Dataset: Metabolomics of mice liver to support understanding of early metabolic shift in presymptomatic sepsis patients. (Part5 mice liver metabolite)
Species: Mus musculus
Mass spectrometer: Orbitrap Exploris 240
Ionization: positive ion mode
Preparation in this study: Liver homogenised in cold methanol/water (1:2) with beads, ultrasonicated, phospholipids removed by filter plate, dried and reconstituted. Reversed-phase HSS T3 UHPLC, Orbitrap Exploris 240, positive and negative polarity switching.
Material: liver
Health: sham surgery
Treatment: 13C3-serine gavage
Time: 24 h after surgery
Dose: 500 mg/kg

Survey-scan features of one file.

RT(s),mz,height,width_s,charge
375,548.314,3.6e5,3,-
375,147.076,3.3e5,4,-
375,442.790,2.7e5,3,-
375,548.982,2.4e5,3,-
375,288.155,1.9e5,3,-
375,662.374,1.8e5,5,-
375,668.557,1.7e5,3,-
375,669.160,1.5e5,3,-
375,662.773,1.4e5,2,-
375,310.137,1.4e5,3,-
375,785.416,1.1e5,3,-
375,346.137,9.4e4,4,-
375,261.127,1.1e6,3,-
375,277.118,9.0e5,3,-
375,295.129,8.6e5,3,-
375,239.137,5.8e5,3,-
375,332.218,2.7e5,3,-
375,372.187,2.6e5,3,-
375,668.959,2.5e5,3,-
375,296.158,2.4e5,4,-
375,416.196,2.2e5,3,-
375,274.176,2.1e5,3,-
375,354.200,1.8e5,3,-
375,523.822,1.8e5,4,-
375,314.207,1.8e5,3,-
375,187.144,1.6e5,5,-
375,551.283,1.6e5,3,-
375,530.293,1.4e5,3,-
375,317.111,1.0e5,3,-
375,170.118,9.3e4,3,-
375,551.327,8.9e4,3,-
376,516.727,7.2e5,3,2
376,354.706,3.3e5,3,-
376,508.272,3.1e5,3,3
376,297.144,2.1e5,3,-
376,254.094,1.0e5,4,-
377,263.140,1.0e6,5,1
377,281.113,7.8e5,3,-
377,379.742,3.9e5,3,-
377,209.138,3.6e5,3,-
377,69.070,9.1e4,9,-
377,329.218,3.7e5,3,-
377,304.187,3.7e5,3,-
377,625.003,3.2e5,3,3
377,584.477,2.9e5,3,3
377,584.979,2.6e5,3,-
377,326.169,2.4e5,3,-
377,689.361,1.3e5,3,-
377,710.367,1.1e5,3,-
378,576.159,1.0e6,3,-
378,701.573,8.4e5,3,-
378,701.372,8.4e5,3,-
378,694.985,8.1e5,3,-
378,695.185,7.5e5,3,-
378,701.172,7.1e5,3,-
378,358.207,6.4e5,3,-
378,430.266,6.1e5,3,-
378,695.386,5.5e5,3,-
378,584.644,5.1e5,3,-
378,275.160,4.8e5,3,-
378,701.773,4.8e5,3,-
378,606.323,4.7e5,3,2
378,701.973,4.2e5,3,-
378,527.355,4.0e5,3,-
378,695.587,3.8e5,3,-
378,694.785,3.3e5,3,1
378,705.768,3.1e5,3,-
378,876.464,3.0e5,3,2
378,293.150,2.9e5,3,-
378,705.969,2.8e5,3,-
378,876.212,2.7e5,3,2
378,868.479,2.6e5,3,2
378,493.709,2.6e5,3,-
378,579.322,2.6e5,2,-
378,371.192,2.3e5,3,-
378,486.308,2.0e5,3,-
378,493.565,1.8e5,3,-
378,330.212,1.8e5,4,-
378,76.777,1.7e5,3,-
378,868.228,1.6e5,3,-
378,102.128,9.2e4,91,-
378,114.066,8.7e4,56,-
379,534.262,1.0e6,3,2
379,302.207,9.6e5,3,1
379,441.788,9.5e5,4,2
379,324.190,3.7e5,3,-
379,213.160,3.6e5,3,-
379,227.175,3.6e5,4,-
379,409.208,2.0e5,3,-
379,294.861,1.6e5,3,3
379,482.275,1.6e5,3,-
379,500.817,1.0e5,4,-
379,122.096,9.5e4,5,-
379,308.160,8.4e5,3,-
379,72.081,5.6e5,3,-
379,239.137,4.5e5,3,-
379,500.356,3.7e5,3,-
379,704.796,3.7e5,3,-
379,289.116,3.5e5,3,-
379,330.142,3.4e5,3,-
379,704.997,3.2e5,3,-
379,169.086,2.9e5,4,-
379,132.102,2.1e5,3,-
379,300.192,1.9e5,5,-
379,833.106,1.5e5,3,-
379,477.621,1.4e5,3,-
379,924.681,1.4e5,3,-
379,204.123,1.1e5,3,-
379,235.670,1.0e5,3,-
380,259.105,1.2e6,3,-
380,120.081,6.9e5,3,-
380,601.854,5.7e5,3,2
380,295.165,4.1e5,3,-
380,183.102,3.6e5,5,-
380,379.712,1.9e5,3,-
380,612.845,1.8e5,4,-
380,468.288,1.7e5,3,-
380,199.144,1.3e5,5,-
380,353.722,1.1e5,3,-
381,360.202,6.8e5,3,1
381,292.129,4.1e5,3,-
381,458.309,2.9e5,3,-
381,418.265,2.2e5,4,-
381,318.191,2.0e5,3,-
381,172.133,1.9e5,4,-
381,694.904,1.6e5,3,-
381,483.738,1.6e5,3,-
381,278.186,1.4e5,3,-
381,659.385,1.4e5,3,-
381,464.196,3.8e5,3,-
381,726.894,3.6e5,3,2
381,436.237,3.5e5,3,-
381,560.362,3.5e5,3,3
381,696.372,3.1e5,3,3
381,467.734,2.9e5,3,-
381,441.264,2.4e5,3,-
381,678.339,2.3e5,3,2
381,452.255,2.0e5,3,-
381,573.813,1.9e5,2,-
381,697.375,1.2e5,2,-
381,225.110,1.1e5,7,-
382,327.201,1.1e6,3,1
382,691.353,5.4e5,3,1
382,627.591,2.9e5,3,2
382,627.841,2.7e5,3,-
382,563.851,2.5e5,3,2
382,537.328,2.5e5,3,2
382,503.325,2.3e5,3,-
382,654.786,1.8e5,3,-
382,584.341,1.8e5,3,-
382,761.727,1.7e5,3,3
382,319.140,1.7e5,3,-
382,252.166,1.7e5,3,-
382,590.335,1.6e5,3,3
382,584.375,1.6e5,2,-
382,565.304,1.3e5,3,3
382,595.340,1.1e5,3,-
382,395.726,1.0e5,3,-
383,272.186,8.9e5,3,-
383,333.156,3.8e5,3,-
383,329.150,3.8e5,3,-
383,261.144,3.6e5,3,-
383,416.213,2.6e5,2,-
383,717.349,2.1e5,3,3
383,346.180,1.6e5,3,-
383,386.737,1.0e5,3,-
383,540.663,5.2e5,3,3
383,253.164,3.7e5,3,-
383,393.745,3.2e5,3,-
383,784.690,2.7e5,3,-
383,627.954,2.3e5,3,-
383,784.941,2.0e5,3,-
383,431.912,1.5e5,3,3
383,784.440,1.2e5,3,-
383,102.091,1.2e5,21,-
384,202.084,3.2e5,3,-
384,628.154,2.4e5,3,-
384,591.326,2.1e5,3,-
384,121.065,1.1e5,3,-
384,295.129,8.8e4,4,-
385,306.145,8.4e5,3,-
385,149.074,3.0e5,2,-
385,163.075,2.5e5,3,-
385,261.127,1.9e5,5,-
385,278.233,1.3e5,3,-
385,418.753,8.9e5,3,2
385,402.233,6.4e5,3,1
385,302.207,4.3e5,5,1
385,324.189,2.5e5,5,-
385,417.745,1.7e5,3,-
385,387.260,1.6e5,2,-
385,573.977,1.3e5,3,-
385,211.144,9.3e4,3,-
386,180.065,9.6e5,3,-
386,524.597,2.3e5,3,3
386,780.946,2.2e5,3,2
386,346.216,1.6e5,3,-
386,374.239,1.3e5,3,-
386,805.474,1.1e5,4,2
386,109.065,1.1e5,5,-
386,736.073,9.9e4,3,3
386,474.511,8.8e4,3,-
387,105.033,1.1e6,3,-
387,701.912,3.3e5,3,2
387,390.202,3.0e5,2,-
387,632.011,2.3e5,3,3
387,491.254,2.3e5,3,-
387,686.391,2.1e5,2,2
387,202.180,2.1e5,3,-
387,613.331,1.8e5,4,2
387,81.070,1.8e5,3,-
387,641.003,9.7e4,3,-
388,281.150,5.5e5,3,-
388,332.218,5.4e5,3,-
388,202.107,4.4e5,3,-
388,272.089,4.3e5,3,-
388,216.123,4.2e5,3,-
388,421.256,2.8e5,3,-
388,156.102,2.1e5,3,-
388,724.379,2.0e5,3,-
388,389.588,1.3e5,5,3
388,334.140,1.3e5,3,-
388,786.395,1.2e5,5,-
388,174.112,9.6e4,3,-
388,701.711,9.1e4,3,-
388,733.902,4.8e5,3,2
388,583.379,2.2e5,5,2
388,316.223,1.6e5,3,-
388,711.400,1.3e5,5,-
388,215.139,1.1e5,3,-
388,369.154,1.1e5,3,-
388,695.867,1.1e5,4,-
388,347.171,1.1e5,4,-
389,117.070,8.0e5,4,1
389,205.083,7.9e5,3,1
389,276.134,7.6e5,3,-
389,371.228,6.2e5,3,-
389,658.360,5.3e5,3,2
389,249.127,4.1e5,2,-
389,267.168,3.6e5,3,-
389,86.096,3.3e5,3,-
389,573.817,3.2e5,2,2
389,298.116,3.0e5,2,-
389,359.229,2.5e5,3,-
389,450.761,2.1e5,3,-
389,784.752,2.0e5,3,-
389,588.565,1.4e5,3,-
389,564.314,1.4e5,3,-
389,785.086,1.3e5,3,-
389,222.149,1.3e5,4,-
390,316.127,4.7e5,3,-
390,536.299,3.8e5,3,2
390,530.321,2.0e5,3,2
390,417.564,9.7e4,3,-
390,377.185,8.6e4,3,-
390,762.415,8.2e5,3,2
390,470.298,6.0e5,3,-
390,822.776,5.2e5,3,3
390,478.319,4.5e5,3,2
390,378.734,3.4e5,3,-
390,430.244,2.9e5,3,-
390,285.124,2.8e5,3,-
390,565.296,2.5e5,2,-
390,104.053,2.4e5,3,-
390,508.612,2.1e5,3,3
390,565.048,2.0e5,3,-
390,472.324,1.9e5,3,-
390,492.279,1.9e5,3,-
390,559.672,1.8e5,3,3
390,492.817,1.7e5,3,-
390,617.584,1.7e5,3,-
390,625.844,1.4e5,5,2
390,716.431,1.3e5,3,-
390,566.322,1.2e5,3,-
390,716.182,1.2e5,3,-
390,753.395,1.1e5,3,-
391,628.403,7.1e5,3,-
391,309.145,4.3e5,2,-
391,317.147,2.7e5,3,-
391,414.248,2.0e5,3,-
391,617.835,1.3e5,3,-
391,684.355,1.3e5,3,-
392,287.137,9.3e5,3,-
392,174.149,6.0e5,3,-
392,387.260,4.7e5,5,-
392,334.177,4.5e5,3,-
392,446.260,4.4e5,3,-
392,787.955,4.3e5,3,2
392,578.953,4.0e5,3,3
392,526.961,3.7e5,3,3
392,166.086,3.3e5,3,-
392,401.287,3.0e5,3,-
392,546.314,2.5e5,3,-
392,72.081,2.3e5,5,-
392,424.753,1.7e5,3,-
392,382.245,1.5e5,3,-
392,297.191,1.3e5,3,-
392,636.359,1.3e5,4,-
392,409.242,1.1e5,4,-
392,160.133,9.5e4,3,-
392,491.250,9.1e5,3,-
392,297.127,5.4e5,3,-
392,601.289,3.1e5,3,2
392,673.358,2.7e5,3,2
392,486.256,2.2e5,3,-
392,508.238,2.1e5,3,-
392,765.388,1.9e5,3,-
392,512.757,1.7e5,3,-
392,366.202,1.4e5,3,-
392,99.044,1.3e5,7,-
392,484.275,9.5e4,3,-
392,681.362,9.0e4,3,-
393,372.202,3.6e5,3,-
393,702.373,3.5e5,3,2
393,624.843,3.2e5,3,2
393,418.265,1.7e5,3,-
393,195.088,1.5e5,3,-
393,463.759,1.4e5,3,-
394,782.932,4.4e5,3,2
394,485.327,4.2e5,3,2
394,488.308,3.8e5,3,1
394,503.325,3.0e5,3,-
394,637.719,2.7e5,3,3
394,252.166,2.6e5,3,-
394,345.213,2.2e5,3,-
394,565.798,1.1e5,5,2
394,253.164,1.1e5,4,-
394,629.994,9.6e4,3,-
394,478.272,5.4e5,3,2
394,781.402,4.3e5,3,2
394,132.102,2.8e5,3,-
395,329.150,8.5e5,3,-
395,282.142,4.3e5,3,-
395,578.359,4.1e5,3,-
395,260.160,4.1e5,3,-
395,273.121,3.4e5,3,-
395,875.032,2.4e5,2,-
395,729.193,2.3e5,3,3
395,327.137,2.0e5,3,-
395,598.357,1.9e5,3,-
395,516.313,1.9e5,3,-
395,620.338,1.7e5,4,-
395,729.027,1.2e5,3,3
395,406.748,1.1e5,3,-
395,727.700,9.9e4,3,-
396,267.168,1.2e6,3,-
396,86.096,7.7e5,3,-
396,467.238,6.4e5,3,2
396,383.723,5.2e5,3,2
396,603.848,3.6e5,3,2
396,846.467,3.2e5,3,2
396,874.830,2.2e5,3,-
396,371.235,2.0e5,3,-
396,372.223,1.8e5,3,-
396,314.217,1.4e5,7,-
396,647.832,1.4e5,3,-
396,331.989,7.2e5,3,3
396,336.192,6.5e5,3,1
396,797.000,6.5e5,3,-
396,607.369,6.4e5,3,3
396,636.347,5.6e5,3,2
396,797.200,5.1e5,3,-
396,796.799,5.0e5,3,-
396,296.158,4.9e5,3,-
396,358.174,4.8e5,3,-
396,797.401,4.5e5,3,-
396,302.207,3.9e5,3,-
396,490.287,3.9e5,3,-
396,256.166,3.8e5,5,-
396,574.319,3.2e5,3,1
396,511.793,3.0e5,3,2
396,522.340,2.9e5,3,-
396,433.748,2.8e5,2,-
396,497.480,2.5e5,4,2
396,796.599,2.5e5,3,-
396,324.189,2.2e5,3,-
396,524.338,2.1e5,3,-
396,797.602,2.1e5,3,-
396,664.667,1.9e5,3,-
396,742.382,1.6e5,3,-
396,171.113,1.4e5,5,-
396,822.814,1.1e5,3,-
396,97.065,9.9e4,26,-
396,346.234,9.1e4,5,-
397,413.755,7.3e5,3,2
397,368.161,4.2e5,3,-
397,373.281,3.9e5,3,-
397,566.795,2.6e5,5,2
397,225.160,2.3e5,3,-
397,288.192,1.3e5,4,-
397,766.039,1.2e5,4,-
397,786.000,9.5e4,3,-
398,561.800,1.2e6,3,-
398,401.287,9.2e5,3,1
398,255.132,8.4e5,3,-
398,449.241,6.5e5,3,-
398,449.040,6.3e5,3,-
398,495.329,5.1e5,3,-
398,449.441,4.9e5,3,-
398,518.801,3.9e5,3,-
